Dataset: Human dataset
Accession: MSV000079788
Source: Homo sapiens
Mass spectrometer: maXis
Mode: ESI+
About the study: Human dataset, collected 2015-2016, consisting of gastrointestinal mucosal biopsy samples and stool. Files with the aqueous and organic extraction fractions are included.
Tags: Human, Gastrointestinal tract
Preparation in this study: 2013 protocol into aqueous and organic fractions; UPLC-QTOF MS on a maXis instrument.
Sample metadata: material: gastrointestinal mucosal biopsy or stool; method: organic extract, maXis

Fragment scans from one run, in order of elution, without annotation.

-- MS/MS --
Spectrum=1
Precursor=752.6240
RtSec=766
• [95.094,14]
• [109.109,15]
• [149.146,14]
• [177.179,14]
• [184.088,66]
• [189.184,14]
• [203.198,34]
• [279.293,22]
• [307.328,22]
• [361.307,89]
• [362.308,45]
• [363.320,48]
• [364.293,33]
• [387.321,37]
• [389.338,100]
• [390.311,22]
• [390.341,36]
• [392.325,31]
• [393.332,14]
• [466.367,14]
• [611.592,21]
• [612.600,23]

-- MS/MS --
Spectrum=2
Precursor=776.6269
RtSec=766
• [125.012,5]
• [146.995,5]
• [164.020,5]
• [184.090,100]
• [185.091,16]
• [186.092,4]
• [307.326,5]
• [308.331,4]
• [339.318,6]
• [361.305,4]
• [385.307,26]
• [386.311,10]
• [387.323,9]
• [389.340,7]
• [392.329,8]
• [633.634,14]
• [634.640,5]
• [773.647,4]
• [774.704,4]

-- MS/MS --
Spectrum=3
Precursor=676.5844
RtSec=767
• [109.112,9]
• [133.076,11]
• [137.145,10]
• [184.090,13]
• [194.109,11]
• [257.269,14]
• [260.040,10]
• [266.303,12]
• [279.289,28]
• [282.298,12]
• [299.021,9]
• [311.286,12]
• [313.299,100]
• [314.306,29]
• [339.321,10]
• [343.219,10]
• [364.292,24]
• [370.294,10]
• [537.564,18]
• [551.386,10]
• [566.330,9]
• [587.432,11]

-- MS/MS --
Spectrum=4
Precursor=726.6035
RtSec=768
• [95.091,11]
• [111.087,11]
• [119.098,16]
• [121.110,19]
• [133.112,12]
• [135.129,20]
• [147.128,12]
• [184.090,24]
• [203.197,14]
• [279.292,15]
• [307.326,13]
• [337.303,100]
• [338.308,16]
• [339.320,38]
• [361.304,55]
• [362.308,16]
• [363.321,29]
• [364.293,18]
• [364.322,16]
• [390.315,20]
• [392.325,23]
• [585.572,16]

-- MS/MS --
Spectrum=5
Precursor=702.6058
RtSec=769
• [95.094,6]
• [108.097,5]
• [109.110,9]
• [135.130,14]
• [184.090,19]
• [257.272,5]
• [263.258,6]
• [265.276,11]
• [266.308,17]
• [279.295,16]
• [280.302,5]
• [308.323,5]
• [311.285,10]
• [313.301,12]
• [337.305,55]
• [338.308,19]
• [339.319,100]
• [340.323,25]
• [364.296,19]
• [365.297,7]
• [559.558,7]
• [561.576,13]

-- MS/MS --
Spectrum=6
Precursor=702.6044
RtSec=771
• [121.113,7]
• [135.128,6]
• [265.280,4]
• [266.307,11]
• [279.294,13]
• [311.286,5]
• [313.301,8]
• [314.303,6]
• [337.303,29]
• [338.305,5]
• [339.319,100]
• [339.361,5]
• [340.324,26]
• [364.292,23]
• [561.573,8]
• [562.568,5]

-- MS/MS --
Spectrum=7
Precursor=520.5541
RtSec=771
• [95.094,7]
• [109.114,8]
• [111.129,7]
• [122.121,7]
• [128.158,7]
• [148.102,7]
• [251.073,12]
• [252.291,33]
• [253.294,7]
• [257.280,7]
• [264.292,100]
• [265.295,26]
• [266.304,8]
• [271.168,7]
• [280.288,7]
• [282.306,7]
• [307.135,10]
• [363.206,16]
• [389.175,7]
• [404.319,7]
• [419.292,7]
• [420.259,7]

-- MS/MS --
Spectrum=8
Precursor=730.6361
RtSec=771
• [184.090,100]
• [337.304,17]
• [338.310,5]
• [339.319,17]
• [392.327,6]

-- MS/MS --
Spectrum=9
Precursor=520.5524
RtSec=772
• [109.109,10]
• [123.092,5]
• [133.115,5]
• [177.185,5]
• [184.090,10]
• [217.175,6]
• [224.259,5]
• [252.288,18]
• [264.291,100]
• [265.295,25]
• [269.142,6]
• [271.176,8]
• [280.294,12]
• [282.306,11]
• [307.141,11]
• [309.156,5]
• [361.085,10]
• [363.204,8]
• [495.869,5]
• [502.576,6]
• [510.274,5]
• [517.421,5]

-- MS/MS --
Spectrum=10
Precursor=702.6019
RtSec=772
• [107.096,4]
• [121.110,10]
• [123.128,6]
• [135.128,8]
• [137.145,4]
• [184.090,6]
• [247.261,6]
• [265.274,9]
• [266.308,10]
• [279.293,18]
• [308.323,5]
• [311.285,7]
• [313.300,8]
• [337.302,28]
• [338.307,8]
• [339.319,100]
• [340.321,27]
• [341.323,4]
• [364.293,23]
• [365.297,5]
• [438.334,5]
• [561.571,9]

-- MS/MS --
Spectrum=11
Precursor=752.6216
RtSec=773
• [119.097,12]
• [129.084,7]
• [133.110,13]
• [184.088,36]
• [185.088,10]
• [201.185,7]
• [203.195,22]
• [287.263,7]
• [294.339,16]
• [307.326,15]
• [330.307,8]
• [337.305,8]
• [361.304,100]
• [362.307,27]
• [363.320,19]
• [364.292,8]
• [389.337,24]
• [390.340,8]
• [392.326,29]
• [393.335,8]
• [466.373,8]
• [484.321,7]

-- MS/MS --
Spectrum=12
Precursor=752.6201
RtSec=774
• [95.092,9]
• [107.093,8]
• [119.098,10]
• [129.065,9]
• [131.096,8]
• [133.111,16]
• [145.117,12]
• [171.134,12]
• [184.087,43]
• [185.092,10]
• [203.198,18]
• [269.248,14]
• [294.337,16]
• [307.326,18]
• [337.306,8]
• [361.304,100]
• [362.308,31]
• [363.316,9]
• [389.339,34]
• [392.326,39]
• [611.589,10]
• [612.590,9]

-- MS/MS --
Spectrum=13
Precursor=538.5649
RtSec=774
• [252.290,15]
• [253.294,5]
• [264.291,100]
• [265.295,19]
• [282.302,17]
• [283.303,5]

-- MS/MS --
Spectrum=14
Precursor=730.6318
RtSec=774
• [121.111,5]
• [125.008,4]
• [184.089,100]
• [337.301,16]
• [338.304,6]
• [339.317,16]
• [340.324,9]
• [392.323,5]

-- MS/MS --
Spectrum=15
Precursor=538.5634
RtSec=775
• [252.290,14]
• [253.295,6]
• [264.291,100]
• [265.294,23]
• [266.294,5]
• [282.303,17]
• [283.303,6]
• [520.550,6]

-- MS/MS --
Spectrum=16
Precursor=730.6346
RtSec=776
• [109.110,4]
• [184.089,100]
• [247.261,4]
• [265.272,4]
• [294.341,5]
• [307.325,4]
• [308.321,4]
• [337.301,19]
• [338.306,6]
• [339.318,28]
• [340.323,9]
• [364.326,4]
• [367.359,4]
• [392.323,6]
• [587.580,4]
• [591.586,7]

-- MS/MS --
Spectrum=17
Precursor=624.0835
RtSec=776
• [394.004,5]
• [478.029,5]
• [540.052,13]
• [558.063,5]
• [622.081,100]

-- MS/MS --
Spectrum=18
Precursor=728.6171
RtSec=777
• [107.092,15]
• [109.111,19]
• [111.126,12]
• [121.114,12]
• [153.140,15]
• [163.162,15]
• [184.090,47]
• [265.274,10]
• [266.308,13]
• [307.326,14]
• [337.301,86]
• [338.302,20]
• [339.316,100]
• [340.320,12]
• [363.316,30]
• [364.300,10]
• [365.329,11]
• [390.301,14]
• [392.322,34]
• [588.594,11]
• [589.589,14]
• [591.587,12]

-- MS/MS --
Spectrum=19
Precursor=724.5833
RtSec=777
• [111.122,17]
• [135.127,37]
• [164.021,32]
• [165.176,19]
• [256.830,16]
• [265.275,28]
• [279.291,42]
• [337.301,100]
• [338.300,31]
• [339.318,48]
• [361.301,72]
• [363.320,74]
• [363.357,16]
• [364.289,27]
• [385.397,17]
• [390.308,35]
• [438.339,19]
• [561.560,17]
• [562.585,17]
• [585.568,17]
• [681.535,41]
• [724.585,42]

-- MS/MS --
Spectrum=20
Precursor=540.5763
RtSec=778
• [252.290,9]
• [254.303,5]
• [256.283,17]
• [264.289,100]
• [265.294,22]
• [266.303,14]
• [282.300,14]
• [283.312,6]
• [284.318,19]
• [285.323,9]
• [302.326,5]
• [504.555,5]
• [520.548,5]
• [522.566,15]
• [523.571,12]

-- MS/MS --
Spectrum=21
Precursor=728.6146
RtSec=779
• [97.074,14]
• [121.111,15]
• [133.112,10]
• [135.124,10]
• [137.109,12]
• [184.088,46]
• [265.274,14]
• [294.341,12]
• [307.323,22]
• [308.313,12]
• [337.300,91]
• [338.304,25]
• [339.316,100]
• [339.369,12]
• [340.319,27]
• [363.318,16]
• [364.291,14]
• [390.297,14]
• [392.321,19]
• [393.326,18]
• [589.592,22]
• [591.578,15]

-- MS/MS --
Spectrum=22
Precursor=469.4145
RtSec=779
• [144.031,9]
• [161.141,8]
• [163.001,8]
• [168.147,8]
• [181.015,8]
• [185.011,10]
• [206.145,9]
• [231.272,8]
• [236.229,8]
• [256.158,9]
• [271.231,8]
• [273.856,10]
• [287.196,35]
• [309.342,9]
• [358.206,10]
• [367.163,11]
• [398.314,9]
• [403.392,10]
• [432.051,9]
• [467.210,8]
• [467.570,9]
• [469.421,100]

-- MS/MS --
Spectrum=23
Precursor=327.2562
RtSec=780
• [111.126,12]
• [123.133,13]
• [131.015,12]
• [170.169,11]
• [183.126,10]
• [192.900,15]
• [207.140,11]
• [209.156,10]
• [213.162,12]
• [214.144,11]
• [215.193,11]
• [220.890,14]
• [232.896,10]
• [233.918,13]
• [235.954,11]
• [252.118,13]
• [269.248,12]
• [273.239,10]
• [283.249,13]
• [284.318,10]
• [325.241,37]
• [327.256,100]

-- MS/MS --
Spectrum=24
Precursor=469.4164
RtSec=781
• [116.062,16]
• [143.097,13]
• [153.104,16]
• [176.091,12]
• [212.260,13]
• [230.273,13]
• [238.849,13]
• [245.095,15]
• [251.983,12]
• [253.272,11]
• [266.094,12]
• [271.196,12]
• [281.105,15]
• [287.198,13]
• [315.217,12]
• [357.211,15]
• [371.140,13]
• [413.861,12]
• [425.298,13]
• [438.480,11]
• [467.568,18]
• [469.418,100]

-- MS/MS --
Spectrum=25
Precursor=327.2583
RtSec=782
• [115.980,9]
• [117.970,7]
• [135.086,7]
• [144.101,7]
• [157.118,9]
• [160.089,7]
• [166.188,8]
• [171.131,7]
• [172.183,7]
• [196.117,9]
• [199.132,7]
• [209.114,9]
• [213.144,7]
• [215.908,11]
• [221.894,8]
• [256.286,7]
• [262.927,7]
• [271.247,8]
• [283.234,8]
• [324.286,7]
• [325.243,12]
• [327.258,100]

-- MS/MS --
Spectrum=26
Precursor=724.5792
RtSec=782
• [105.078,21]
• [151.163,15]
• [164.020,16]
• [184.090,24]
• [279.295,31]
• [337.302,100]
• [338.313,22]
• [339.319,19]
• [361.308,20]
• [363.318,43]
• [365.340,19]
• [392.339,16]
• [511.307,22]
• [567.371,17]
• [605.421,22]
• [661.499,29]
• [662.494,26]
• [679.504,33]
• [680.511,23]
• [681.545,28]
• [685.486,15]
• [724.589,23]

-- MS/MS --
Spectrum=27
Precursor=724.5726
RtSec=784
• [120.973,31]
• [141.146,16]
• [149.156,15]
• [151.117,15]
• [161.139,14]
• [164.021,52]
• [165.178,18]
• [184.086,21]
• [207.187,14]
• [266.304,17]
• [337.298,100]
• [339.316,41]
• [361.303,24]
• [363.313,49]
• [364.290,22]
• [364.320,15]
• [390.312,15]
• [605.432,19]
• [625.438,16]
• [661.500,20]
• [681.533,18]
• [722.566,16]

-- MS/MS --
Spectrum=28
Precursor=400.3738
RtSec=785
• [99.008,8]
• [109.103,10]
• [133.002,7]
• [133.976,7]
• [137.107,9]
• [165.098,7]
• [172.140,9]
• [174.104,7]
• [176.993,8]
• [185.205,9]
• [190.136,7]
• [219.107,9]
• [232.857,6]
• [264.277,7]
• [287.207,7]
• [290.142,7]
• [338.028,8]
• [355.415,7]
• [355.963,7]
• [358.153,7]
• [385.346,11]
• [400.375,100]

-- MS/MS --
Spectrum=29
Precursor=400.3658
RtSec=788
• [149.097,6]
• [161.968,5]
• [170.162,7]
• [172.140,7]
• [175.111,5]
• [179.191,6]
• [184.076,11]
• [227.058,6]
• [230.160,6]
• [235.156,5]
• [239.114,5]
• [265.964,5]
• [269.102,7]
• [285.223,5]
• [301.133,5]
• [310.319,6]
• [311.314,6]
• [319.145,5]
• [337.995,5]
• [359.278,7]
• [398.430,6]
• [400.365,100]

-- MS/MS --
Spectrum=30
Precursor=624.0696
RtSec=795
• [478.016,8]
• [540.038,13]
• [558.048,5]
• [622.066,100]

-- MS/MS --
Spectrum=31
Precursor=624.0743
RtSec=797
• [476.023,5]
• [478.023,5]
• [540.043,15]
• [558.053,4]
• [622.072,100]

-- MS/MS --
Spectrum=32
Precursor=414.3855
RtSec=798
• [121.093,6]
• [129.068,5]
• [133.071,5]
• [133.106,5]
• [149.094,5]
• [149.142,4]
• [151.149,5]
• [170.010,5]
• [173.137,4]
• [197.103,5]
• [237.074,5]
• [295.112,4]
• [300.171,5]
• [301.165,4]
• [367.345,5]
• [384.344,4]
• [395.300,6]
• [396.296,7]
• [397.332,6]
• [399.355,11]
• [412.375,5]
• [414.385,100]

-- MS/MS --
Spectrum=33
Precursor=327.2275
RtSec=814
• [115.962,11]
• [117.957,18]
• [118.965,14]
• [165.026,12]
• [170.105,11]
• [204.860,19]
• [210.883,15]
• [215.883,17]
• [215.888,16]
• [222.866,16]
• [227.073,11]
• [233.899,12]
• [235.902,11]
• [245.889,10]
• [255.136,11]
• [256.897,13]
• [261.895,15]
• [285.175,11]
• [325.126,11]
• [325.212,23]
• [325.320,11]
• [327.228,100]

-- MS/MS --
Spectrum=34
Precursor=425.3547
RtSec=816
• [116.983,34]
• [121.097,43]
• [122.968,37]
• [129.959,39]
• [153.026,37]
• [156.091,41]
• [158.989,60]
• [170.152,44]
• [173.008,44]
• [175.148,44]
• [185.013,73]
• [190.999,40]
• [205.121,43]
• [218.943,34]
• [243.092,35]
• [247.097,33]
• [355.132,33]
• [366.237,35]
• [377.205,36]
• [381.231,40]
• [423.231,36]
• [425.360,100]

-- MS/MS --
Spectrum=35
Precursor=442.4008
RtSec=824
• [121.062,10]
• [151.151,10]
• [174.990,9]
• [199.113,7]
• [201.022,12]
• [207.029,10]
• [213.028,10]
• [214.012,9]
• [225.127,8]
• [250.222,7]
• [264.267,8]
• [299.154,7]
• [311.217,7]
• [360.134,7]
• [363.188,7]
• [389.165,8]
• [400.353,9]
• [412.244,9]
• [412.305,8]
• [439.511,7]
• [440.395,11]
• [442.399,100]

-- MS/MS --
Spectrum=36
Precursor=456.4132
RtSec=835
• [117.047,9]
• [156.987,8]
• [165.017,9]
• [169.051,9]
• [176.053,10]
• [193.957,9]
• [215.890,9]
• [223.167,7]
• [223.943,8]
• [233.138,7]
• [262.057,8]
• [282.123,9]
• [290.108,10]
• [323.070,8]
• [379.096,8]
• [381.119,7]
• [397.758,10]
• [413.284,7]
• [420.288,8]
• [454.283,8]
• [454.389,9]
• [456.412,100]

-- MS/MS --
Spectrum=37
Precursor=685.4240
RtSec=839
• [164.984,3]
• [185.075,3]
• [190.901,3]
• [269.170,4]
• [273.127,2]
• [353.179,3]
• [353.265,4]
• [385.930,3]
• [405.309,2]
• [437.161,2]
• [455.215,4]
• [465.668,3]
• [470.110,4]
• [496.257,2]
• [497.259,3]
• [547.388,2]
• [551.311,2]
• [608.406,4]
• [609.407,2]
• [644.002,3]
• [683.421,7]
• [685.424,100]

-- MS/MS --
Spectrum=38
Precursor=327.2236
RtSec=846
• [115.958,11]
• [116.969,9]
• [118.963,16]
• [131.084,9]
• [136.102,9]
• [141.001,11]
• [142.950,10]
• [158.975,10]
• [163.082,11]
• [163.148,12]
• [173.069,12]
• [181.118,10]
• [189.021,9]
• [203.866,11]
• [215.888,12]
• [219.008,9]
• [230.884,10]
• [233.900,24]
• [235.896,12]
• [251.907,10]
• [325.204,21]
• [327.224,100]

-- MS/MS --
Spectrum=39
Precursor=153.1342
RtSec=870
• [96.080,7]
• [99.089,6]
• [108.077,7]
• [111.088,9]
• [112.089,14]
• [123.088,5]
• [124.997,4]
• [125.106,7]
• [126.110,6]
• [128.954,5]
• [136.084,8]
• [138.108,7]
• [153.133,100]

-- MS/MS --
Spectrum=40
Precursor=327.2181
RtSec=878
• [128.107,12]
• [149.128,13]
• [158.960,19]
• [167.145,12]
• [186.214,12]
• [192.866,12]
• [194.864,10]
• [201.889,11]
• [210.877,24]
• [212.874,14]
• [215.880,26]
• [238.880,11]
• [239.157,13]
• [240.874,12]
• [243.175,12]
• [243.872,34]
• [281.884,11]
• [311.171,12]
• [325.135,13]
• [325.205,29]
• [325.246,12]
• [327.218,100]

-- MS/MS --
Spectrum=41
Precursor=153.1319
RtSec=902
• [96.079,7]
• [99.090,6]
• [111.085,15]
• [112.090,5]
• [113.103,4]
• [121.075,8]
• [124.070,7]
• [125.103,7]
• [126.104,7]
• [137.102,7]
• [150.950,8]
• [153.131,100]

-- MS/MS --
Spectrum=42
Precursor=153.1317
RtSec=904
• [96.076,6]
• [98.077,10]
• [99.040,8]
• [111.090,8]
• [112.097,6]
• [125.101,36]
• [137.100,11]
• [138.060,7]
• [153.132,100]

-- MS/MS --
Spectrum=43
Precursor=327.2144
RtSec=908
• [115.963,13]
• [118.026,12]
• [128.964,13]
• [129.081,14]
• [158.953,14]
• [165.094,11]
• [175.989,11]
• [196.110,11]
• [211.867,11]
• [215.880,22]
• [217.878,12]
• [230.866,11]
• [233.897,24]
• [238.867,11]
• [240.864,17]
• [243.873,12]
• [261.883,11]
• [268.155,11]
• [280.251,11]
• [319.045,12]
• [325.195,22]
• [327.213,100]

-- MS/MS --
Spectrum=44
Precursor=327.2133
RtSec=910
• [115.962,7]
• [164.145,7]
• [174.850,7]
• [175.098,7]
• [192.865,8]
• [202.849,12]
• [215.882,8]
• [217.876,10]
• [219.879,8]
• [220.859,13]
• [221.855,7]
• [222.854,16]
• [228.091,7]
• [238.870,10]
• [243.876,20]
• [245.863,16]
• [261.884,8]
• [282.146,8]
• [283.192,8]
• [284.277,9]
• [325.199,16]
• [327.213,100]

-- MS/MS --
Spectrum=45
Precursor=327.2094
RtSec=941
• [116.971,10]
• [143.029,9]
• [156.972,11]
• [161.091,11]
• [169.094,9]
• [182.163,8]
• [185.875,9]
• [194.860,8]
• [210.872,9]
• [211.870,9]
• [219.248,8]
• [220.856,25]
• [222.907,8]
• [228.089,8]
• [233.886,27]
• [238.865,14]
• [243.872,17]
• [256.879,15]
• [260.868,10]
• [261.878,8]
• [325.190,15]
• [327.207,100]

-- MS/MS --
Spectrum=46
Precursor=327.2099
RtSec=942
• [128.954,6]
• [182.114,7]
• [186.092,7]
• [199.063,8]
• [200.158,7]
• [210.872,13]
• [216.049,7]
• [216.878,11]
• [217.869,16]
• [227.087,7]
• [230.855,8]
• [232.854,7]
• [232.878,9]
• [233.906,8]
• [234.841,7]
• [235.878,13]
• [239.140,16]
• [258.155,7]
• [263.876,7]
• [281.185,7]
• [325.197,14]
• [327.211,100]

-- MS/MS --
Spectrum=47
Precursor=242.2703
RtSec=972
• [100.106,11]
• [101.015,5]
• [106.061,5]
• [111.031,11]
• [116.044,6]
• [128.135,5]
• [129.043,6]
• [142.152,72]
• [143.152,12]
• [145.031,7]
• [148.046,5]
• [158.063,6]
• [158.088,5]
• [160.079,5]
• [161.036,5]
• [184.194,18]
• [186.212,47]
• [225.202,6]
• [226.235,5]
• [227.127,8]
• [228.090,5]
• [242.269,100]

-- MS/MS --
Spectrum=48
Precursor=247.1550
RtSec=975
• [107.057,9]
• [124.082,100]
• [125.084,9]
• [148.080,36]
• [165.107,20]

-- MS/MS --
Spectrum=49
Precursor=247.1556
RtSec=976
• [107.055,12]
• [124.081,100]
• [125.085,16]
• [148.080,40]
• [149.077,5]
• [165.106,18]
• [189.105,5]

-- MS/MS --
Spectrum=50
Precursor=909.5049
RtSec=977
• [133.092,4]
• [264.993,5]
• [283.005,100]
• [284.009,11]
• [557.167,4]
• [627.507,17]
• [628.508,11]
• [629.516,8]
• [630.529,5]
• [649.489,12]
• [650.490,7]
• [651.496,5]
• [668.489,5]
• [909.504,19]

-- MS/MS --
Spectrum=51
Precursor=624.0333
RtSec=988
• [477.990,4]
• [540.005,13]
• [558.016,4]
• [622.029,100]

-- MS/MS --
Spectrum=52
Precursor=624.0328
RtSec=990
• [475.993,4]
• [477.988,6]
• [540.005,13]
• [558.016,5]
• [622.029,100]

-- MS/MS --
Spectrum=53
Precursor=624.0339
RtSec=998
• [477.988,5]
• [540.005,12]
• [558.014,5]
• [622.029,100]

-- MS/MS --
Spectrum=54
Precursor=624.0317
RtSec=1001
• [477.989,5]
• [540.006,12]
• [558.015,5]
• [622.029,100]

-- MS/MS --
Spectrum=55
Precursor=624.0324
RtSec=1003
• [477.988,5]
• [540.005,11]
• [622.029,100]

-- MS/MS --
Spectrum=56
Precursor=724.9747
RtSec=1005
• [230.883,10]
• [367.038,7]
• [484.752,9]
• [490.661,8]
• [513.198,8]
• [571.636,10]
• [580.601,9]
• [582.021,19]
• [618.596,8]
• [621.139,8]
• [622.022,8]
• [644.013,13]
• [681.950,15]
• [683.949,16]
• [699.642,7]
• [701.959,100]
• [702.960,13]
• [703.956,39]
• [704.074,8]
• [704.956,12]
• [711.962,14]
• [724.973,10]

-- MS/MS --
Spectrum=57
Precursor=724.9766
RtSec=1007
• [232.922,10]
• [395.336,9]
• [453.729,10]
• [477.055,10]
• [489.139,11]
• [582.015,38]
• [593.939,10]
• [601.992,10]
• [602.027,21]
• [637.950,11]
• [661.953,12]
• [663.939,10]
• [681.954,17]
• [682.946,10]
• [683.952,25]
• [685.513,9]
• [685.934,14]
• [701.960,100]
• [702.070,10]
• [703.958,88]
• [711.954,22]
• [712.951,11]

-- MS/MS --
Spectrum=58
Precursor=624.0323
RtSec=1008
• [477.988,4]
• [540.005,11]
• [622.029,100]

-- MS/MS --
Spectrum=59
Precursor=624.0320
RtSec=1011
• [477.988,5]
• [540.006,12]
• [558.016,4]
• [622.029,100]

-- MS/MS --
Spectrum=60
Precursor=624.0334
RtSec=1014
• [477.988,5]
• [540.006,12]
• [558.015,5]
• [622.029,100]

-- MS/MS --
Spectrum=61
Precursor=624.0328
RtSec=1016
• [477.988,5]
• [540.005,12]
• [558.015,4]
• [622.029,100]

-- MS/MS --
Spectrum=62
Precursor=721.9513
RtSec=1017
• [282.886,6]
• [287.891,7]
• [354.809,6]
• [382.802,7]
• [395.064,6]
• [405.703,7]
• [444.827,6]
• [468.807,6]
• [505.728,6]
• [537.908,7]
• [582.013,8]
• [602.021,8]
• [622.022,9]
• [637.933,8]
• [666.972,6]
• [681.959,10]
• [683.969,7]
• [701.959,100]
• [702.961,13]
• [703.164,7]
• [703.955,8]
• [711.953,9]
